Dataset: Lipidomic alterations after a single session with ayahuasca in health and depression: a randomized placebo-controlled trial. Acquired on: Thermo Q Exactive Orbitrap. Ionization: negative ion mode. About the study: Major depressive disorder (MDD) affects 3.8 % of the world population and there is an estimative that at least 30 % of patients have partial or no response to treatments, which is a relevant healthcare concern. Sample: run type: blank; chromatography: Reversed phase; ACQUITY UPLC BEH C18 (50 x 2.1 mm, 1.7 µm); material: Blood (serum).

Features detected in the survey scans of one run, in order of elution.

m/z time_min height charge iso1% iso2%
193.087 4.52 6.1e4 - - -
483.264 4.52 6.0e4 - - -
249.150 4.52 5.9e4 - - -
282.971 4.54 1.2e5 - - -
389.077 4.54 6.7e4 - - -
229.108 4.54 6.3e4 - - -
140.974 4.55 1.1e5 - - -
352.949 4.55 9.5e4 - - -
544.286 4.55 6.1e4 - - -
223.028 4.55 5.7e4 - - -
183.033 4.55 5.3e4 - - -
217.087 4.56 1.0e5 - - -
283.155 4.56 5.9e4 - - -
279.918 4.57 1.6e5 - - -
381.033 4.57 7.0e4 - - -
259.119 4.57 6.9e4 - - -
217.020 4.57 6.2e4 - - -
222.976 4.57 6.2e4 - - -
163.076 4.57 5.4e4 - - -
123.056 4.60 8.3e4 - - -
156.952 4.60 6.2e4 - - -
376.944 4.60 5.9e4 - - -
216.989 4.61 1.1e5 - - -
534.821 4.61 8.5e4 - - -
376.892 4.61 8.4e4 - - -
654.808 4.62 7.5e4 - - -
254.907 4.62 6.1e4 - - -
415.197 4.62 6.1e4 - - -
141.011 4.63 2.3e5 - - -
172.106 4.63 6.5e4 - - -
194.940 4.63 5.4e4 - - -
287.045 4.63 5.3e4 - - -
141.061 4.65 1.4e5 - - -
249.150 4.65 6.5e4 - - -
240.945 4.65 6.4e4 - - -
371.170 4.65 6.2e4 - - -
403.197 4.65 5.6e4 - - -
359.208 4.65 5.3e4 - - -
271.119 4.66 7.7e4 - - -
345.155 4.66 7.7e4 - - -
226.145 4.66 7.3e4 - - -
396.146 4.66 6.4e4 - - -
209.004 4.67 1.0e5 - - -
457.998 4.67 6.3e4 - - -
443.243 4.67 5.5e4 - - -
415.234 4.68 8.8e4 - - -
229.144 4.68 7.9e4 - - -
270.252 4.68 6.8e4 - - -
375.202 4.70 8.2e4 - - -
243.197 4.70 6.0e4 - - -
157.994 4.71 7.9e4 - - -
356.977 4.71 7.6e4 - - -
178.124 4.71 7.3e4 - - -
361.187 4.71 7.1e4 - - -
127.997 4.71 7.0e4 - - -
478.934 4.71 6.8e4 - - -
379.003 4.71 5.7e4 - - -
418.967 4.71 5.5e4 - - -
418.913 4.72 9.0e4 - - -
544.287 4.72 7.7e4 - - -
208.098 4.72 5.6e4 - - -
547.312 4.73 5.7e4 - - -
193.087 4.73 5.3e4 - - -
320.997 4.76 6.6e4 - - -
229.045 4.76 6.5e4 - - -
215.165 4.77 6.4e4 - - -
128.005 4.78 6.8e4 - - -
313.239 4.78 6.7e4 - - -
597.217 4.78 5.8e4 - - -
254.907 4.78 5.1e4 - - -
259.119 4.80 5.8e4 - - -
298.157 4.80 5.4e4 - - -
206.980 4.80 5.3e4 - - -
141.011 4.81 2.5e5 - - -
146.960 4.81 1.2e5 - - -
291.008 4.81 6.8e4 - - -
131.061 4.82 1.0e5 - - -
116.080 4.82 8.0e4 - - -
157.036 4.82 6.2e4 - - -
429.213 4.82 5.8e4 - - -
137.061 4.82 5.3e4 - - -
376.891 4.83 7.2e4 - - -
550.840 4.83 7.0e4 - - -
371.171 4.83 6.4e4 - - -
331.176 4.83 5.7e4 - - -
282.948 4.83 5.6e4 - - -
280.236 4.84 1.0e5 - - -
113.024 4.84 6.8e4 - - -
293.945 4.84 6.6e4 - - -
245.103 4.84 6.2e4 - - -
127.897 4.84 5.9e4 - - -
298.247 4.84 5.3e4 - - -
406.936 4.86 6.9e4 - - -
556.857 4.86 6.1e4 - - -
178.044 4.86 5.2e4 - - -
223.028 4.87 6.2e4 - - -
229.108 4.87 5.7e4 - - -
494.342 4.87 5.6e4 - - -
445.244 4.87 5.6e4 - - -
183.005 4.88 8.6e4 - - -
